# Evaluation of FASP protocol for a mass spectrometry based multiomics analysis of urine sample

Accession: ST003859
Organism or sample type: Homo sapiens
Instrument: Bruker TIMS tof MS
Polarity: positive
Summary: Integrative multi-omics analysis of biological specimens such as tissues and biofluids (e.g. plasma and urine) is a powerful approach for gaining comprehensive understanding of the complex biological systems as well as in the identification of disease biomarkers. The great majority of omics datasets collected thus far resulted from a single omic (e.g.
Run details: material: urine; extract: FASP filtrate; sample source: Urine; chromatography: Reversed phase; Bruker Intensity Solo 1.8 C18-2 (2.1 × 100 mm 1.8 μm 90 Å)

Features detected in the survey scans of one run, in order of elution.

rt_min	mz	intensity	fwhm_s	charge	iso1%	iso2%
6.52	221.078	1.8e3	10	-	-	-
6.53	89.037	7.6e3	10	-	-	-
6.53	63.022	4.9e3	11	-	-	-
6.53	409.155	4.8e3	15	-	-	-
6.53	61.007	4.0e3	10	-	-	-
6.53	260.055	3.3e3	5	-	-	-
6.53	511.196	2.3e3	4	-	-	-
6.53	286.067	2.2e3	8	-	-	-
6.53	471.286	1.9e3	5	-	-	-
6.54	304.077	8.7e3	7	1	26	-
6.54	222.084	6.4e3	6	-	-	-
6.54	304.207	5.9e3	5	1	21	-
6.54	260.088	5.0e3	8	1	30	-
6.54	390.134	4.2e3	6	-	-	-
6.54	259.096	4.1e3	3	-	-	-
6.54	245.183	3.5e3	5	1	16	-
6.54	363.158	3.3e3	6	-	-	-
6.54	357.124	3.0e3	8	-	-	-
6.54	346.217	2.6e3	10	-	-	-
6.54	259.164	2.5e3	7	-	-	-
6.55	164.068	5.9e3	7	-	-	-
6.55	255.130	4.6e3	6	1	17	-
6.55	230.077	3.1e3	7	1	23	-
6.55	206.078	2.5e3	7	-	-	-
6.55	229.151	2.2e3	8	-	-	-
6.55	165.052	1.9e3	9	-	-	-
6.55	278.145	1.8e3	3	-	-	-
6.56	391.151	4.5e3	8	1	23	-
6.56	254.099	3.2e3	7	-	-	-
6.56	163.036	2.6e3	8	-	-	-
6.56	268.161	2.2e3	4	-	-	-
6.56	323.149	2.1e3	5	-	-	-
6.56	358.200	2.1e3	5	-	-	-
6.56	122.025	2.1e3	7	-	-	-
6.56	197.089	2.1e3	4	-	-	-
6.56	214.084	1.8e3	6	-	-	-
6.57	143.068	9.7e3	7	-	-	-
6.57	319.098	7.8e3	7	-	-	-
6.57	208.094	3.6e3	6	-	-	-
6.57	427.163	2.4e3	2	-	-	-
6.57	199.093	2.0e3	8	-	-	-
6.57	281.144	2.0e3	5	-	-	-
6.58	525.186	9.7e3	5	1	27	7
6.58	407.216	6.2e3	4	1	21	-
6.58	164.035	5.5e3	6	-	-	-
6.58	198.129	3.9e3	5	-	-	-
6.58	209.125	3.7e3	5	-	-	-
6.58	342.186	3.5e3	6	-	-	-
6.58	81.032	3.2e3	6	-	-	-
6.58	286.197	2.0e3	4	-	-	-
6.58	169.131	1.8e3	6	-	-	-
6.59	433.259	8.2e3	4	1	19	-
6.59	310.124	5.1e3	5	1	24	-
6.59	272.089	4.9e3	6	-	-	-
6.59	250.107	3.0e3	6	-	-	-
6.59	405.181	2.9e3	5	1	25	-
6.59	366.113	2.8e3	5	1	27	-
6.59	167.068	2.7e3	13	-	-	-
6.59	365.079	2.4e3	6	-	-	-
6.59	451.122	2.1e3	5	-	-	-
6.60	371.139	6.4e3	6	1	30	-
6.60	440.204	3.9e3	5	1	33	-
6.60	344.202	2.9e3	8	1	24	-
6.60	510.158	2.3e3	6	1	44	-
6.60	195.110	1.8e3	5	-	-	-
6.61	217.094	6.8e3	5	1	18	-
6.61	249.119	4.1e3	6	-	-	-
6.61	211.141	2.3e3	14	-	-	-
6.61	359.130	2.3e3	5	-	-	-
6.61	304.169	1.7e3	3	-	-	-
6.62	144.078	4.7e3	5	-	-	-
6.62	62.014	2.9e3	11	-	-	-
6.62	447.228	2.2e3	8	-	-	-
6.62	623.116	1.8e3	7	-	-	-
6.62	378.161	1.8e3	5	-	-	-
6.63	318.223	7.3e3	5	1	20	-
6.63	191.051	3.9e3	4	-	-	-
6.63	449.102	2.1e3	7	-	-	-
6.64	340.171	5.6e3	8	-	-	-
6.64	356.165	5.0e3	6	1	25	-
6.64	360.064	5.0e3	5	-	-	-
6.64	346.193	2.8e3	8	-	-	-
6.64	285.140	1.9e3	8	-	-	-
6.65	200.104	6.3e3	5	1	23	-
6.65	259.198	2.5e3	5	-	-	-
6.65	304.161	2.1e3	3	-	-	-
6.65	278.085	1.9e3	5	-	-	-
6.65	241.188	1.8e3	5	-	-	-
6.66	301.081	3.2e3	7	1	22	-
6.66	285.120	1.8e3	16	-	-	-
6.67	409.178	2.5e3	5	-	-	-
6.67	420.126	2.2e3	5	-	-	-
6.67	480.248	2.2e3	5	1	33	-
6.67	237.071	2.0e3	9	-	-	-
6.67	217.102	1.9e3	6	-	-	-
6.68	467.112	9.1e3	7	1	31	9
6.68	280.150	5.0e3	5	-	-	-
6.68	291.082	3.8e3	7	1	24	-
6.68	303.098	2.7e3	7	-	-	-
6.68	740.332	2.6e3	4	1	43	-
